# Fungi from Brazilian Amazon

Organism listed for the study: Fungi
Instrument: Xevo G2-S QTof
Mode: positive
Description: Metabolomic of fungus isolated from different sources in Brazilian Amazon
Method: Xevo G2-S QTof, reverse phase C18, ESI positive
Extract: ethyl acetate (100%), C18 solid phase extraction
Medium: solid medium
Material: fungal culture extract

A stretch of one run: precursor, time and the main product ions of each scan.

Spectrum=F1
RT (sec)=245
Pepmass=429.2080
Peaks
411.1877=100 412.1921=28 413.1523=4 413.1725=6
413.1873=4
END

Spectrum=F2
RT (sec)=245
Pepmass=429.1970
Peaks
219.0703=25 219.1057=14 339.1773=12 349.1559=9
365.1894=13 367.1569=21 367.1773=12 383.1928=25
393.1823=10 396.1520=10 396.1720=14 411.1648=16
411.1889=100 412.1836=20
END

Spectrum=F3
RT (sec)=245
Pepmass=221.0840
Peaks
103.0528=93 107.0480=74 107.0560=41 115.0502=68
115.0589=59 117.0718=85 121.0666=69 128.0644=62
131.0527=63 132.0559=67 132.0660=37 133.0644=43
135.0445=100 145.0644=51
END

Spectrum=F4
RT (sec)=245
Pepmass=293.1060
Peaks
247.0990=4 275.0949=100 276.0979=18 293.1058=28
END

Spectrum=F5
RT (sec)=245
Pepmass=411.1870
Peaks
337.1071=4 337.1253=2 339.1649=17 340.1746=2
355.1100=2 355.1314=2 367.1685=3 369.1709=3
369.1911=3 383.1709=3 383.1987=8 397.1502=6
397.1724=36 411.1868=100
END

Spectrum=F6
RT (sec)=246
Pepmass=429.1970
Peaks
191.0731=10 219.0682=30 219.1082=10 339.1726=14
365.1924=9 367.1454=10 367.1589=17 367.1742=14
368.1672=20 383.1933=29 396.1585=13 396.1763=12
411.1886=100 412.1966=26
END

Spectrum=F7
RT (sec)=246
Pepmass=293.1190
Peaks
105.0697=93 115.0551=54 117.0696=35 119.0861=58
128.0629=48 129.0718=55 133.0656=36 137.0611=73
145.0665=78 147.0835=54 148.0535=44 160.0534=39
161.0567=46 203.0741=100
END

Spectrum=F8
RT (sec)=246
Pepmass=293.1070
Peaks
247.1035=4 275.0958=100 276.1001=17 293.1066=27
END

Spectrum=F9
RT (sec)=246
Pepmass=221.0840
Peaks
121.0662=14 147.0766=10 147.0864=18 149.1011=13
162.0746=7 165.0938=7 175.0773=26 178.0631=13
193.0894=76 194.0937=7 203.0733=100 204.0795=12
206.0566=9 221.0845=84
END

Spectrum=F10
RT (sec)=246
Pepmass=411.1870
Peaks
191.0766=12 219.0678=33 337.1128=54 338.1162=11
339.1414=18 339.1651=100 340.1664=20 349.1519=9
367.1646=11 368.1696=9 369.1661=9 379.1504=9
397.1501=10 397.1827=16
END

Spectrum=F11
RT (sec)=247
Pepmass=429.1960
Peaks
191.0703=62 191.0993=44 191.1126=48 219.0661=76
219.1037=47 306.1296=27 334.1088=26 339.1689=34
349.1482=41 367.1633=34 379.1620=52 381.1307=100
381.1534=29 396.1660=31
END

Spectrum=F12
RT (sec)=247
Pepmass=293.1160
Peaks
247.0918=3 247.1055=2 275.0931=100 276.0965=18
277.0997=3
END

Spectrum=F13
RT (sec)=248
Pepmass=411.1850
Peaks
177.0933=22 219.0649=24 304.0766=100 306.1291=80
309.1021=29 309.1221=53 319.0876=22 319.1139=22
321.1521=32 324.1375=32 337.1106=42 339.1503=45
339.1704=69 367.1178=35
END

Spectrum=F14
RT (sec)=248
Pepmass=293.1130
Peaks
247.0985=5 275.0930=100 276.0968=19 278.1073=4
END

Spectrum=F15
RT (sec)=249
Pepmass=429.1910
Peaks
120.0743=2 120.0827=1 411.1487=1 411.1729=2
411.1938=1 411.2056=1 413.1418=1 429.1898=100
END

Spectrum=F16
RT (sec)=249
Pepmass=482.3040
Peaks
126.0884=25 162.1257=91 188.1491=22 190.1575=100
202.1458=22 202.1595=93 203.1631=21 433.2328=56
433.2524=66 433.2659=41 434.2610=29 451.2455=29
451.2628=48 451.2791=21
END

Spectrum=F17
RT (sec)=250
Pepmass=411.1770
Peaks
304.0686=100 305.0764=19 306.1207=85 307.1266=21
309.0941=19 309.1093=22 309.1223=17 319.0870=27
319.1061=21 324.1162=18 324.1396=26 337.0884=22
337.1134=38 339.1549=95
END

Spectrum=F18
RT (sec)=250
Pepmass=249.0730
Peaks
203.0747=3 231.0647=100 232.0660=17 233.0702=5
233.0857=8
END

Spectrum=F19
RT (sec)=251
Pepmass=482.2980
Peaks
430.0952=1 433.2299=13 433.2560=13 434.2273=2
434.2455=3 434.2643=3 435.2581=1 451.2321=8
451.2594=25 452.2399=2 452.2678=5 453.2563=1
453.2708=1 482.2994=100
END

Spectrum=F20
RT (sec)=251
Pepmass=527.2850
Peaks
120.0807=68 136.0747=8 171.1544=7 182.0755=13
182.0880=8 219.1387=30 219.1506=100 220.1504=9
247.1468=39 437.2373=8 437.2575=12 438.2370=16
438.2651=7 496.2961=9
END

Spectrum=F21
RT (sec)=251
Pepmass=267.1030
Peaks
103.0550=22 105.0688=40 117.0696=29 119.0810=26
128.0613=55 129.0685=42 131.0496=31 132.0555=67
147.0786=27 160.0477=39 160.0576=19 188.0514=20
189.0569=18 203.0701=100
END

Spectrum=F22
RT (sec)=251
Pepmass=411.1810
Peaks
312.1357=2 337.1046=25 338.1074=6 339.1565=48
340.1579=12 355.1157=16 356.1074=2 367.1733=4
367.1927=7 383.1825=24 384.1710=2 384.1910=4
397.1626=25 411.1770=100
END

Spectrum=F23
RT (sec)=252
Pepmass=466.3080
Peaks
192.1659=2 192.1776=4 250.1195=3 268.1405=3
417.2525=6 417.2699=3 418.2517=3 435.2636=100
436.2528=15 436.2753=21 437.2571=3 437.2830=4
END

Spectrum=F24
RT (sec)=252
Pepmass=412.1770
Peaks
219.0655=7 304.0734=6 306.1275=5 312.1284=9
319.0909=7 324.1323=9 325.1441=7 337.1037=41
338.1072=63 339.1544=64 340.1590=100 341.1543=9
341.1714=7 397.1622=24
END

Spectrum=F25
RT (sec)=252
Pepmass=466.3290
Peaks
148.1127=58 172.0378=87 192.1760=100 196.0680=88
196.0817=62 204.1742=39 204.1827=41 222.1293=68
250.1174=79 268.1366=55 417.2393=43 435.2363=38
435.2559=55 435.2766=95
END

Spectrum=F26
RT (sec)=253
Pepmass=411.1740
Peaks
311.1251=3 312.1301=3 337.1037=25 338.1076=6
339.1557=48 340.1594=11 352.1638=2 355.1136=15
356.1168=4 367.1858=9 383.1809=22 384.1855=6
397.1608=29 411.1758=100
END

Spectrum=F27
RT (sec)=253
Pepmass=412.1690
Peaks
219.0638=19 312.1336=9 337.1068=41 338.1102=62
339.1567=65 340.1611=100 341.1661=18 351.1615=11
353.1414=15 354.1432=9 369.1684=15 382.1411=18
397.1630=47 398.1687=10
END

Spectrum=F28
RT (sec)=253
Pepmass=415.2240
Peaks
121.0644=17 163.0743=14 175.0733=16 177.0898=80
191.0696=41 205.0849=29 219.0623=48 320.0944=21
335.1326=20 351.1611=19 353.1448=15 365.1381=56
367.1177=100 368.1170=16
END

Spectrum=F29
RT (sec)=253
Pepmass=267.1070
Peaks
249.0737=100 250.0769=17
END

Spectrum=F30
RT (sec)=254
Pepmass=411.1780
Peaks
219.0630=7 306.1234=6 312.1332=6 319.0948=8
321.1455=6 324.1341=7 337.1046=63 338.1099=16
339.1566=100 340.1597=23 351.1552=6 353.1371=6
382.1387=6 397.1617=19
END

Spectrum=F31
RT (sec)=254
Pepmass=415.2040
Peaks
121.0632=19 123.0788=16 173.0590=18 177.0896=76
191.0686=44 205.0848=30 219.0644=53 320.1039=32
321.1118=16 335.1258=33 336.1297=17 365.1362=53
367.1163=100 368.1225=23
END

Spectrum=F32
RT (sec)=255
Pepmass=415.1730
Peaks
397.1658=11 398.1689=2 415.1765=100
END

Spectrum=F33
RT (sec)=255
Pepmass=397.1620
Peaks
177.0908=51 191.0698=47 205.0864=42 219.0648=100
335.1305=43 351.1571=57 353.1394=70 354.1457=44
367.1227=40 369.1700=38 379.1558=22 380.1640=25
382.1449=54 397.1660=82
END

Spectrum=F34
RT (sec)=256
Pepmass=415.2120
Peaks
121.0646=19 173.0596=19 177.0910=73 191.0706=43
205.0864=30 219.0656=52 320.1064=32 321.1124=20
335.1292=30 353.1390=19 365.1400=53 367.1198=100
368.1239=25 382.1438=19
END

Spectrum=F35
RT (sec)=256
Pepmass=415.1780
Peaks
397.1687=12 398.1722=3 415.1798=100
END

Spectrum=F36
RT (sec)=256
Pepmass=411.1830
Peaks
337.1131=5 339.1650=9 340.1686=2 355.1239=3
369.1758=4 383.1919=4 397.1715=100 397.3637=3
411.1871=18
END

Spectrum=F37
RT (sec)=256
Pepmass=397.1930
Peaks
177.0908=49 191.0703=46 205.0860=41 219.0656=100
335.1282=49 336.1347=21 351.1573=53 353.1400=67
354.1444=46 365.1396=31 367.1181=52 369.1699=38
380.1620=36 382.1427=60
END

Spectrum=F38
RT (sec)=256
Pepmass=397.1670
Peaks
121.0644=31 173.0609=22 177.0905=81 191.0700=41
219.0655=42 292.1098=37 311.0947=22 320.1057=57
321.1116=38 335.1340=25 339.1222=23 349.1104=26
365.1400=88 367.1201=100
END

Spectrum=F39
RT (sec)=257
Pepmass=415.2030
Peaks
397.1685=100 398.1724=22
END

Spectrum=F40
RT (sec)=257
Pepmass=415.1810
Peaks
369.1719=4 382.1439=2 397.1675=100 397.3609=3
398.1705=27 399.1733=4 415.1780=15
END

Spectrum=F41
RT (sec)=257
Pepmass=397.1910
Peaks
177.0923=50 191.0719=46 205.0881=40 219.0675=100
320.1107=19 335.1311=48 351.1613=58 353.1437=69
354.1497=45 365.1399=31 367.1227=51 369.1736=37
380.1657=36 382.1464=57
END

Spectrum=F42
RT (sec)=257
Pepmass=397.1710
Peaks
121.0654=33 173.0608=24 177.0922=82 191.0713=43
205.0876=27 219.0675=43 292.1086=28 311.0959=28
320.1094=55 321.1118=38 335.1358=26 351.1247=32
365.1424=97 367.1218=100
END

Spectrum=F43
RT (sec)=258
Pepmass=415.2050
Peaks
369.1750=4 382.1478=2 397.1711=100 397.3620=3
398.1744=24 399.1767=4
END

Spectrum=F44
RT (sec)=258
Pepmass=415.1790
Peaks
177.0935=15 191.0731=16 205.0890=18 219.0685=41
351.1639=26 353.1464=30 354.1513=19 367.1249=15
369.1763=29 379.1603=14 380.1682=16 382.1483=35
397.1717=100 398.1749=24
END

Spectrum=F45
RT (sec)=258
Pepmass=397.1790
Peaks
121.0658=34 123.0809=22 177.0932=84 191.0717=49
205.0893=23 219.0695=42 292.1188=25 311.0998=21
320.1092=61 321.1238=22 339.1249=31 349.1197=25
365.1422=81 367.1242=100
END

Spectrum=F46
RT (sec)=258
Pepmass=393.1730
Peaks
219.0678=1 351.1675=1 353.1453=1 360.1420=1
369.1766=2 375.1655=2 379.1682=1 382.1360=1
382.1585=1 393.1765=100
END

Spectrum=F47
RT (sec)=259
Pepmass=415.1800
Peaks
177.0919=16 191.0728=15 205.0879=19 219.0667=43
351.1617=26 353.1414=30 354.1494=19 367.1226=16
369.1724=31 379.1571=16 380.1611=15 382.1452=36
397.1679=100 398.1715=25
END

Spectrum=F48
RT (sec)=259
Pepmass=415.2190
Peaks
121.0650=22 123.0809=20 177.0918=95 191.0712=52
205.0920=26 219.0672=64 320.1064=38 321.1174=18
335.1184=20 335.1398=23 339.1258=20 365.1431=64
367.1068=35 367.1251=100
END

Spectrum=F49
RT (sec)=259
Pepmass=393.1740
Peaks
393.1747=100 393.3598=2
END

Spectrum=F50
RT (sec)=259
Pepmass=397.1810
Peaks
219.0670=50 246.1153=100 247.1159=14 325.1534=13
351.1637=13 353.1392=25 353.1560=12 354.1551=19
369.1762=77 379.1645=22 380.1740=11 381.1631=11
382.1456=32 382.1678=11
END

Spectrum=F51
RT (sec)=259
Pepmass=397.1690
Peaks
177.0916=39 191.0734=54 205.0889=46 218.1163=49
219.0675=100 246.1165=37 335.1398=33 351.1573=42
353.1432=69 354.1554=38 367.1167=36 381.1792=58
382.1496=57 397.1641=70
END

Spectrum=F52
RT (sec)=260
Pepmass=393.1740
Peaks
317.1233=25 321.0825=14 330.0918=31 331.1067=13
335.1398=11 342.1314=32 345.1190=83 346.1224=30
349.1230=12 360.1423=100 361.1462=29 363.1293=46
364.1345=18 375.1665=18
END

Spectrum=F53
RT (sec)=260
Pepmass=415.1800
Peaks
397.1740=11 398.1654=1 398.1881=1 415.1843=100
END

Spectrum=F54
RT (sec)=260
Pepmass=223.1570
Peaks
135.0828=25 137.0572=9 137.0671=14 149.0986=32
151.0788=49 152.0862=81 153.0933=32 159.1216=12
172.0908=10 177.1327=27 187.1162=31 190.1033=100
205.1274=91 206.1300=13
END

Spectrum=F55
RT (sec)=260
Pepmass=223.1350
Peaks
105.0714=16 109.0668=13 119.0883=9 123.0819=21
129.0696=14 135.0812=26 137.0626=100 138.0683=24
149.1004=13 151.0788=42 152.0849=43 175.0798=68
189.0974=25 190.1028=57
END

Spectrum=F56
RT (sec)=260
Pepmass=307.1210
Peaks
105.0716=100 117.0733=54 119.0887=64 129.0723=80
133.1028=56 151.0792=87 159.0880=55 160.0916=56
161.0620=55 162.0722=67 174.0744=50 175.0799=76
189.0906=44 217.0927=61
END

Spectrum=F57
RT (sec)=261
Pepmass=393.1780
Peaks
137.0643=1 151.0784=1 205.1277=1 393.1781=100
END

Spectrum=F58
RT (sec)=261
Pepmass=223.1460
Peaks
123.0836=12 135.0839=29 137.0633=21 149.1002=33
151.0790=51 152.0868=90 153.0940=31 172.0917=11
177.1329=32 187.1181=25 190.1045=100 191.1044=10
205.1287=95 206.1272=9
END

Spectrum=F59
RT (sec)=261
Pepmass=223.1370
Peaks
105.0731=13 109.0674=16 119.0891=10 123.0792=10
135.0845=25 137.0635=100 138.0687=18 149.0936=9
149.1045=11 151.0791=43 152.0871=47 175.0804=69
189.0966=34 190.1034=63
END

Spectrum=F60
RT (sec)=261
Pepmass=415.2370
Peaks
123.0833=34 177.0892=84 177.1024=59 191.0802=38
205.0900=40 219.0623=43 219.0776=53 325.1232=25
349.1195=27 351.1478=27 353.1485=27 365.1539=63
367.1146=69 367.1360=100
END

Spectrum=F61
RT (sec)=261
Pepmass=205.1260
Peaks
163.1129=1 165.0963=2 177.1278=1 177.1372=1
179.1117=2 187.1169=2 189.0831=1 189.0960=3
190.0947=2 190.1079=2 191.1026=2 191.1142=5
193.0942=1 205.1263=100
END

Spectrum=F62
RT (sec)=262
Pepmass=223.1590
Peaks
123.0834=13 135.0812=25 137.0622=21 149.0987=28
151.0773=57 152.0850=90 153.0920=34 159.1181=13
172.0919=10 177.1297=34 187.1146=32 190.1018=100
191.1050=12 205.1265=93
END

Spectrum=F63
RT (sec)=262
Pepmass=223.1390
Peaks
105.0714=14 109.0627=10 123.0815=13 129.0678=10
135.0765=10 137.0600=100 138.0682=16 149.0987=12
151.0758=34 152.0827=49 172.0893=9 175.0753=60
189.0921=18 190.1003=49
END

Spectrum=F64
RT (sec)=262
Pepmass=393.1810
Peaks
317.1175=21 330.0938=36 335.1277=20 342.1169=13
345.1128=100 346.1259=25 360.1252=50 360.1483=61
361.1274=14 361.1469=17 363.1110=30 363.1340=33
364.1402=14 375.1593=18
END

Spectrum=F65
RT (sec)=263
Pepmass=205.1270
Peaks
151.0734=11 153.0579=13 154.0617=7 161.0962=9
163.1109=17 165.0912=46 179.0966=9 179.1083=23
187.1097=7 189.0914=48 190.0981=14 191.1062=100
192.0781=7 193.0815=11
END

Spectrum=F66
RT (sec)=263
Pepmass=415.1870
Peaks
369.1763=2 397.1686=100 398.1596=12 398.1809=16
399.1713=4 415.1859=13
END

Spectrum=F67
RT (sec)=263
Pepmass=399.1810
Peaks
339.1064=3 339.1306=6 340.1302=2 348.1250=9
348.1415=22 349.1447=6 351.1301=2 363.1534=11
363.1755=6 364.1480=2 381.1724=100 382.1753=20
382.1921=7 383.1901=2
END

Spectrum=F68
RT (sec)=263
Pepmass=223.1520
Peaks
151.0726=4 151.0825=2 152.0728=2 152.0820=6
153.0894=7 205.1224=100 206.1179=7 206.1287=7
END

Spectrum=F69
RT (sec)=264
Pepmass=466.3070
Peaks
120.0782=5 120.0857=6 192.1797=4 218.1190=100
219.1163=23 219.1263=25 219.1347=16 363.1927=6
395.2183=4 417.2720=7 435.2570=68 435.2816=54
436.2522=15 436.2763=25
END

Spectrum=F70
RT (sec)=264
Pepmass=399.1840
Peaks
309.0861=9 311.0981=31 318.0942=21 324.1107=8
325.1144=13 333.1175=52 334.1225=14 339.1276=38
348.1410=100 349.1453=29 351.1301=36 352.1425=10
363.1716=13 381.1768=33
END

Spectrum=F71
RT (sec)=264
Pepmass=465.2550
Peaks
140.0643=1 162.0927=1 218.1210=1 245.1837=1
425.1019=1 435.2371=1 435.2705=2 437.2740=2
445.1339=1 450.7300=1 457.2659=3 457.2898=2
457.7990=1 465.2540=100
END

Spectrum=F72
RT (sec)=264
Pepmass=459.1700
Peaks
219.0945=3 219.1086=8 355.1476=12 355.1674=12
356.1696=4 423.1513=100 424.1391=9 424.1632=20
425.1411=2 441.1488=19 441.1723=26 442.1467=4
442.1691=6 442.1841=4
END

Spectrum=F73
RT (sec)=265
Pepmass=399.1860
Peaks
348.1412=1 381.1732=22 382.1763=6 383.1729=1
399.1841=100
END

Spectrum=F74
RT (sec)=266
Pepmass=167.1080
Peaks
103.0556=11 105.0677=17 105.0734=10 109.0676=28
115.0625=10 123.0820=17 137.0491=13 137.0553=54
137.0616=100 137.0700=25 139.0424=10 151.0711=19
151.0802=19 152.0866=12
END

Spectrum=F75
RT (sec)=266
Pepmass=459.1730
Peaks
219.1095=1 355.1665=2 423.1245=1 423.1556=5
424.1452=1 441.1187=1 441.1671=20 442.1687=5
443.1599=2 459.1721=100
END

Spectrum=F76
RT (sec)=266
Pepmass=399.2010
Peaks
348.1402=3 381.1750=100 382.1787=25 383.1829=3
END

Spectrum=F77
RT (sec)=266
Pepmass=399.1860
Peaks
311.0965=3 339.1277=7 340.1307=3 348.1411=24
349.1441=6 351.1313=3 352.1340=3 363.1649=15
364.1695=4 381.1755=100 381.3578=2 382.1789=24
383.1831=4 399.1864=16
END

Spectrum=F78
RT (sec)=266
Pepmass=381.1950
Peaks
309.0850=22 311.0870=21 311.1070=18 318.0954=61
319.0920=12 323.1396=11 333.1190=92 339.1213=17
339.1413=13 348.1421=100 349.1487=17 351.1206=34
351.1400=24 352.1385=13
END

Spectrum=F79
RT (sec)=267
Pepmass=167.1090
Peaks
105.0704=30 109.0622=8 121.1030=26 124.0932=4
137.0549=21 137.0634=33 149.0887=37 149.0994=94
151.0725=13 152.0768=39 152.0873=100 153.0822=6
153.0914=8 167.1129=15
END

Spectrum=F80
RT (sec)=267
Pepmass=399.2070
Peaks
311.0964=3 333.1187=2 339.1277=7 340.1320=3
348.1414=23 349.1443=6 351.1313=3 352.1351=3
355.1584=2 363.1652=15 364.1697=4 381.1761=100
382.1798=24 383.1862=3
END

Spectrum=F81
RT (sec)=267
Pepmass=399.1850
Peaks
311.1016=30 318.0966=20 324.1096=18 325.1152=15
333.1208=54 334.1246=14 339.1319=38 340.1348=10
348.1449=100 349.1487=24 351.1318=37 352.1381=16
363.1685=17 381.1803=32
END

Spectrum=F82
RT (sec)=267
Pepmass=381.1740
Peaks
381.1802=100 381.2537=1
END

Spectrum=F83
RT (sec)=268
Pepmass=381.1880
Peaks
348.1420=22 348.1563=19 363.1698=100 364.1816=21
END

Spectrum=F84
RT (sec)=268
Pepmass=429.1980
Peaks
218.1225=100 219.0700=7 219.1156=7 219.1284=11
349.1540=3 365.1895=3 383.1982=3 385.2630=4
396.1734=6 411.1721=10 411.1936=14 411.2068=7
412.1824=4 412.2044=4
END

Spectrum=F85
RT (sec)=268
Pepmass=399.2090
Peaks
311.0983=32 318.0952=20 324.1077=20 325.1182=11
333.1181=53 334.1216=15 337.1159=11 339.1288=39
348.1421=100 349.1453=26 351.1288=39 352.1371=15
363.1647=19 381.1770=35
END

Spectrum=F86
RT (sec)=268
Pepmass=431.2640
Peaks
146.1202=2 218.1198=14 219.1185=2 219.1341=1
223.1071=1 241.1156=2 262.1586=2 288.6906=1
289.1773=1 297.6847=2 385.2509=1 413.1966=1
413.2154=1 431.2616=100
END

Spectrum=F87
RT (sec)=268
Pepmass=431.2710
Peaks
218.1206=100 219.1247=17 385.2466=4 431.2676=13
END

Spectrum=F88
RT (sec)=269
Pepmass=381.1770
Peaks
278.1060=29 309.0789=39 311.0867=42 311.1044=36
318.0792=43 318.0905=36 318.1059=48 325.1047=28
333.1017=42 333.1209=100 339.1372=37 348.1310=91
348.1516=65 351.1315=54
END

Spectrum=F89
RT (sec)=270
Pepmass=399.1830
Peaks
381.1714=23 382.1748=6 399.1823=100
END

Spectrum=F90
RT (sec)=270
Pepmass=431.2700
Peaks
146.1100=2 146.1185=5 204.0901=2 204.1031=11
205.0934=2 218.1174=100 219.1205=11 219.1330=3
223.1017=3 377.1819=3 385.2482=3
END

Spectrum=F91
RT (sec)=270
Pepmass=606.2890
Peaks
136.0632=52 137.0672=3 221.1071=4 221.1209=18
222.1174=3 251.0927=17 251.1046=11 252.1011=4
356.1604=3 356.1804=4 386.1496=100 387.1383=8
387.1638=14 388.1535=4
END
